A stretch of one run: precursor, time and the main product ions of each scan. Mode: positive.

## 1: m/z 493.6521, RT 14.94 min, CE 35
[89.0598,999], [133.0861,422], [294.0059,416], [250.0050,402]
[401.0932,392], [108.1446,381]

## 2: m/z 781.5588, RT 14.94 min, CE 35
[736.5446,999], [447.9675,872], [319.0171,861], [410.2787,854]
[269.0676,823], [393.7599,791], [102.8968,562], [106.0810,475]

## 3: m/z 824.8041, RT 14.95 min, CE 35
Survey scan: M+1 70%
[824.8025,999], [551.5046,101], [620.8221,18], [287.9731,17]
[515.7543,17], [538.8557,16], [161.8184,16], [264.1680,15]
[182.7932,14], [118.8705,11], [104.9250,9]

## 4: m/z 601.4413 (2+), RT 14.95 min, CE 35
[173.4552,999], [173.4650,902], [133.0861,534], [177.1124,366]
[794.8629,213], [134.0896,164], [856.3111,163], [225.5190,156]
[641.4813,150], [796.6006,144], [261.1765,140], [1022.2515,139]
[227.1413,137], [310.0923,132], [213.1334,130], [178.1166,121]
[177.1695,120], [205.1515,119], [114.0775,111], [129.4583,106]
[112.5987,102], [126.6777,101]

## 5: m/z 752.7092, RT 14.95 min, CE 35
[752.7084,999], [227.2013,69], [217.1577,38], [339.1206,33]
[547.3440,33], [89.0597,31], [647.2850,31], [556.2542,30]
[147.0807,29], [606.3110,29], [478.2056,29], [149.0055,24]
[111.1238,21], [135.1192,21], [97.0564,17], [106.8850,16]
[102.8856,15]

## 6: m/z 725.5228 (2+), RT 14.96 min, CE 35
[173.4633,999], [133.0861,842], [177.1124,513], [173.4538,328]
[221.1388,189], [718.0094,181], [341.3422,155], [727.0274,153]
[134.0893,120], [1247.7086,120], [1170.8507,115], [873.5379,111]
[991.1073,99], [1286.7374,97], [274.5873,97], [755.6251,96]
[361.9090,95], [414.2130,92], [131.0698,92], [225.2614,87]
[240.6727,85], [154.1144,83]

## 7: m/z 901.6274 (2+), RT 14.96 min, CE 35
[173.4599,999], [603.5349,408], [282.2154,71], [411.5339,70]
[339.4480,67], [281.6658,66], [1256.3212,65], [1319.0768,65]
[209.3420,62], [198.4449,59], [338.2531,59], [174.3517,58]
[206.4845,58], [177.1132,56], [241.5328,54], [217.3215,50]
[210.9685,50], [188.4953,49], [221.1517,46], [216.4761,45]

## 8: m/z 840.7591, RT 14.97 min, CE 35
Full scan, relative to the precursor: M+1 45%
[840.7594,999], [823.7344,356], [557.4340,89], [227.2008,63]
[347.1208,36], [273.7190,29], [204.9831,27], [132.0838,24]
[122.8610,23], [100.0712,18], [93.0111,15]

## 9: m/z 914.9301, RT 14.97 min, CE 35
[879.8933,999], [275.0474,886], [418.1735,699], [274.1457,688]
[775.1174,671], [97.1014,628], [456.7535,628], [150.8691,596]
[106.8981,520], [95.0855,503], [123.9194,477], [143.1325,465]
[109.1014,455], [94.9037,365]

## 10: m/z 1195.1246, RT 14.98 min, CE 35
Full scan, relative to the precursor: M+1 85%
[149.1327,999], [121.1012,911], [135.1172,717], [123.1169,632]
[147.1170,609], [270.1915,526], [376.4579,491], [652.2438,472]
[629.1122,457], [193.9487,456], [137.1326,448], [363.6620,447]
[293.6820,440], [132.0132,340], [119.0859,331], [120.9007,319]
[120.8663,297]

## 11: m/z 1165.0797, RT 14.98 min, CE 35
[109.1013,999], [121.1014,939], [149.1328,937], [163.1488,710]
[119.0856,692], [562.5562,625], [295.9159,607], [399.2737,536]
[456.4128,504], [135.1169,503], [123.1170,496], [175.1486,481]
[415.9894,480], [517.8615,465], [312.9649,458], [168.0099,446]
[148.1004,442], [147.0292,421], [137.9720,351], [125.1463,322]

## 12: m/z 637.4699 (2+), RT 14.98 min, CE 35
[173.4599,999], [300.0639,211], [133.0861,202], [988.2648,136]
[1036.9153,125], [566.5681,115], [434.7355,110], [642.1776,105]
[201.2499,101], [184.2345,99], [317.6662,98], [329.4708,96]
[172.0737,94], [121.3578,86], [134.1443,85], [139.4427,84]
[127.6931,78]

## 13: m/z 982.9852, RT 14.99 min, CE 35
[947.9396,999], [270.0154,594], [454.9786,554], [113.1218,537]
[263.2957,503], [301.3723,498], [235.2150,493], [265.9392,466]
[177.8945,455], [203.0260,429], [123.1167,417], [99.0252,268]

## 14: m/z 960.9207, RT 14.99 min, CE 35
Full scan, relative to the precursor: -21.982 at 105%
[960.9186,999], [636.4412,85], [575.1761,78], [274.2638,72]
[536.8677,71], [262.7266,67], [272.7002,65], [204.2134,62]
[142.8138,52], [113.8671,48], [112.8484,45], [98.0482,42]

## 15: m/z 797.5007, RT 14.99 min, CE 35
[524.4764,999], [250.8128,844], [310.1822,806], [203.1055,784]
[770.9616,777], [276.7584,674], [170.8313,634], [183.9677,623]
[89.0596,602], [213.2436,588], [115.0760,527], [135.1275,463]
[116.9319,450]

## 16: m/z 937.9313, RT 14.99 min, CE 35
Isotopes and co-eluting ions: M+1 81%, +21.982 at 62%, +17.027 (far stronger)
[919.9201,999], [95.0856,705], [267.9040,648], [278.0202,637]
[97.1013,615], [369.3891,603], [663.6344,570], [664.6404,558]
[790.3013,542], [375.0272,518], [145.8484,456], [112.0771,429]
[109.1013,426], [181.0935,413], [123.1169,409]

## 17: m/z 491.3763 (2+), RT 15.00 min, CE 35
[173.4589,999], [133.0860,330], [177.1121,184], [402.4667,132]
[660.5420,122], [413.6618,122], [881.8008,121], [588.9012,118]
[282.3650,116], [347.1553,109], [249.7087,104], [303.2548,104]
[149.8536,102], [210.5803,101], [121.6084,90], [128.8125,82]
[109.1953,77], [136.9279,75], [132.4725,75], [118.1025,73]
[106.8299,71], [114.7658,67]

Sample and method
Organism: Homo sapiens
Mass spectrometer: Obitrap ID-X Tribrid
Study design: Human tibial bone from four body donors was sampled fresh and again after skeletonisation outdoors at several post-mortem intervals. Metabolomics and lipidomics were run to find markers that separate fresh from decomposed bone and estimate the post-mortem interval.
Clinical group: deceased body donor
Method: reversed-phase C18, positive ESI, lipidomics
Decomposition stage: Skeletonised
Time: 219 days post-mortem
Material: tibial bone
Dataset: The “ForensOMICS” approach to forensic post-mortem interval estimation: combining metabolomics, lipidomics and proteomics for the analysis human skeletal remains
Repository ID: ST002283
